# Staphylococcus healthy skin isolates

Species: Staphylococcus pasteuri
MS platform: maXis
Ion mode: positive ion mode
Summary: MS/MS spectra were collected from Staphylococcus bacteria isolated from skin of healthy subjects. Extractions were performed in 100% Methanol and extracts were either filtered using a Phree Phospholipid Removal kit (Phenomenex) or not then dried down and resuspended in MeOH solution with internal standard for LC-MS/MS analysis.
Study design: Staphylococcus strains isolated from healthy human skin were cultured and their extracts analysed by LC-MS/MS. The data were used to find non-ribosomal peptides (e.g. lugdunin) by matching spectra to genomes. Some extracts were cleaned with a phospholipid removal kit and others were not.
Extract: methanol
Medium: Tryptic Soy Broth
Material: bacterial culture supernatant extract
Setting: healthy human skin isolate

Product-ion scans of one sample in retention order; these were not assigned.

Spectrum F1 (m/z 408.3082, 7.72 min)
	(250.178, 100)
	(236.159, 15)
	(266.169, 15)
	(221.178, 12)
	(152.059, 10)
	(294.183, 10)
	(151.049, 9)
	(192.136, 9)
	(109.016, 9)
	(221.158, 8)

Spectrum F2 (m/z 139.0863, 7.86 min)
	(139.084, 100)
	(90.584, 25)

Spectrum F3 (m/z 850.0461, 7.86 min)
	(807.999, 100)
	(850.037, 56)
	(675.983, 39)
	(809.017, 29)
	(339.948, 26)
	(237.141, 21)
	(359.945, 21)
	(807.915, 19)
	(808.101, 19)
	(299.935, 17)

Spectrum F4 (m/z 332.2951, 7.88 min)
	(332.297, 100)
	(239.235, 14)
	(215.990, 10)
	(313.261, 9)
	(318.382, 5)

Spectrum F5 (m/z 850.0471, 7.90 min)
	(808.005, 100)
	(809.010, 56)
	(675.976, 35)
	(850.035, 35)
	(392.948, 22)
	(246.916, 20)
	(299.896, 16)
	(808.161, 16)
	(250.901, 15)
	(521.212, 15)

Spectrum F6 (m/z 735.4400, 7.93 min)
	(735.449, 100)
	(732.493, 7)
	(381.298, 5)
	(195.005, 5)
	(299.264, 4)
	(219.176, 3)
	(733.451, 3)
	(603.347, 3)
	(731.476, 3)
	(660.429, 3)

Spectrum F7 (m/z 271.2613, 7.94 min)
	(271.257, 100)
	(103.069, 15)

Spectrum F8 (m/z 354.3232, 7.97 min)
	(354.320, 100)
	(331.301, 84)
	(313.298, 52)
	(135.124, 24)
	(332.314, 21)
	(332.288, 20)
	(349.316, 19)
	(115.965, 19)
	(89.046, 18)
	(352.285, 17)

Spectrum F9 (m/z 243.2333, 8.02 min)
	(243.233, 100)
	(242.245, 22)
	(243.113, 20)
	(243.201, 11)

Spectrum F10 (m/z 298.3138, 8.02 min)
	(257.250, 100)
	(215.170, 70)
	(124.061, 53)
	(137.082, 53)
	(242.131, 50)
	(161.132, 45)
	(165.126, 39)
	(279.247, 34)
	(239.219, 32)

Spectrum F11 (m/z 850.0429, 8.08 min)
	(807.985, 100)
	(850.037, 69)
	(809.022, 53)
	(675.969, 23)
	(296.830, 21)
	(298.921, 20)
	(655.949, 19)
	(245.931, 19)
	(227.932, 18)
	(328.968, 18)

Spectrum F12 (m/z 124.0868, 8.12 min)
	(124.086, 100)
	(81.071, 8)
